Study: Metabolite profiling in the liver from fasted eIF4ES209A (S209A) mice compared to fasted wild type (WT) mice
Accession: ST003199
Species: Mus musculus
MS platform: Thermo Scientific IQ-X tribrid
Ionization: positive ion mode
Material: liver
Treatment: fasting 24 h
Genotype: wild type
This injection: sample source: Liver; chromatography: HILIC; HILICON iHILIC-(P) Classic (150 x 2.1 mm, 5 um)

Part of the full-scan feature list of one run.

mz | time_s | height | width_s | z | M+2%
164.008 | 524 | 8.4e4 | 12 | - | -
210.076 | 524 | 7.2e4 | 9 | - | -
359.104 | 524 | 6.5e4 | 18 | - | -
710.076 | 524 | 6.3e4 | 6 | - | -
414.885 | 524 | 5.7e4 | 8 | - | -
107.008 | 524 | 5.6e4 | 8 | - | -
414.162 | 524 | 4.6e4 | 8 | - | -
107.011 | 524 | 4.4e4 | 8 | - | -
547.984 | 524 | 4.0e4 | 8 | - | -
855.067 | 525 | 2.4e5 | 8 | 1 | -
247.094 | 525 | 1.9e5 | 32 | - | -
98.984 | 525 | 1.8e5 | 11 | - | -
283.602 | 525 | 1.4e5 | 9 | - | -
639.125 | 525 | 9.4e4 | 14 | 1 | -
408.210 | 525 | 8.8e4 | 9 | - | -
476.094 | 525 | 7.2e4 | 6 | - | -
566.196 | 525 | 6.9e4 | 11 | 1 | -
233.042 | 525 | 5.3e4 | 9 | - | -
203.007 | 525 | 4.6e4 | 14 | - | -
351.123 | 527 | 1.2e5 | 8 | - | -
360.112 | 527 | 9.8e4 | 11 | - | -
450.020 | 527 | 8.2e4 | 11 | - | -
561.198 | 528 | 3.3e5 | 9 | 1 | 6
300.048 | 528 | 4.3e4 | 6 | - | -
176.165 | 530 | 4.0e5 | 11 | 1 | -
263.124 | 530 | 3.0e5 | 9 | 1 | -
126.103 | 530 | 1.3e5 | 14 | - | -
380.204 | 530 | 8.8e4 | 9 | - | -
186.160 | 530 | 5.7e4 | 12 | - | -
266.089 | 530 | 4.3e4 | 34 | - | -
304.080 | 531 | 1.6e5 | 9 | - | -
376.107 | 531 | 7.9e4 | 9 | - | -
293.135 | 533 | 3.2e5 | 9 | 1 | -
293.114 | 533 | 1.1e5 | 12 | 1 | -
169.134 | 533 | 9.1e4 | 61 | - | -
232.141 | 533 | 5.5e4 | 11 | - | -
335.064 | 533 | 4.5e4 | 8 | - | -
400.128 | 534 | 8.8e4 | 8 | - | -
357.123 | 534 | 6.7e4 | 17 | - | -
757.090 | 534 | 5.3e4 | 8 | - | -
330.074 | 534 | 5.3e4 | 14 | - | -
378.123 | 534 | 3.6e4 | 9 | - | -
290.135 | 536 | 1.2e5 | 9 | - | -
385.129 | 536 | 7.3e4 | 11 | - | -
438.173 | 536 | 5.9e4 | 8 | - | -
397.146 | 536 | 5.8e4 | 12 | - | -
194.118 | 536 | 5.7e4 | 20 | - | -
280.085 | 536 | 4.5e4 | 6 | - | -
324.129 | 537 | 3.3e5 | 8 | - | -
353.120 | 537 | 1.1e5 | 8 | 1 | -
243.027 | 537 | 1.0e5 | 15 | - | -
283.019 | 537 | 6.8e4 | 6 | - | -
190.119 | 537 | 4.8e4 | 8 | - | -
212.032 | 537 | 4.7e4 | 6 | - | -
152.071 | 537 | 4.6e4 | 22 | - | -
368.139 | 537 | 3.7e4 | 6 | - | -
109.028 | 539 | 3.9e5 | 9 | - | -
338.077 | 539 | 3.7e5 | 9 | - | -
302.124 | 539 | 7.8e4 | 9 | - | -
562.155 | 541 | 6.7e4 | 9 | - | -
112.051 | 542 | 5.8e5 | 9 | - | -
194.085 | 542 | 5.6e5 | 19 | - | -
318.130 | 542 | 5.0e5 | 14 | 1 | -
219.134 | 542 | 4.1e5 | 8 | - | -
559.159 | 542 | 4.0e5 | 12 | 1 | -
226.180 | 542 | 3.6e5 | 17 | 1 | -
146.081 | 542 | 2.7e5 | 204 | - | -
95.060 | 542 | 2.7e5 | 17 | - | -
234.077 | 542 | 2.7e5 | 9 | - | -
285.121 | 542 | 2.6e5 | 8 | - | -
367.136 | 542 | 2.6e5 | 11 | - | -
318.203 | 542 | 2.6e5 | 6 | - | -
895.661 | 542 | 2.5e5 | 6 | - | -
814.057 | 542 | 2.4e5 | 6 | - | -
74.060 | 542 | 2.4e5 | 88 | - | -
190.108 | 542 | 2.2e5 | 22 | - | -
86.060 | 542 | 2.1e5 | 19 | - | -
191.067 | 542 | 2.0e5 | 6 | - | -
895.462 | 542 | 1.9e5 | 8 | - | -
252.144 | 542 | 1.9e5 | 20 | - | -
112.087 | 542 | 1.9e5 | 17 | - | -
207.124 | 542 | 1.8e5 | 22 | - | -
813.965 | 542 | 1.8e5 | 6 | - | -
814.329 | 542 | 1.7e5 | 11 | - | -
346.042 | 542 | 1.6e5 | 6 | - | -
895.562 | 542 | 1.6e5 | 11 | - | -
353.135 | 542 | 1.5e5 | 8 | - | -
239.139 | 542 | 1.5e5 | 19 | - | -
125.071 | 542 | 1.4e5 | 22 | - | -
348.111 | 542 | 1.4e5 | 6 | 2 | -
206.140 | 542 | 1.3e5 | 17 | - | -
170.093 | 542 | 1.3e5 | 11 | - | -
99.055 | 542 | 1.3e5 | 22 | - | -
400.245 | 542 | 1.2e5 | 15 | - | -
895.160 | 542 | 1.1e5 | 6 | - | -
519.179 | 542 | 1.1e5 | 8 | - | -
185.627 | 542 | 1.1e5 | 17 | - | -
814.239 | 542 | 1.1e5 | 6 | - | -
814.148 | 542 | 1.0e5 | 6 | - | -
250.119 | 542 | 1.0e5 | 22 | - | -
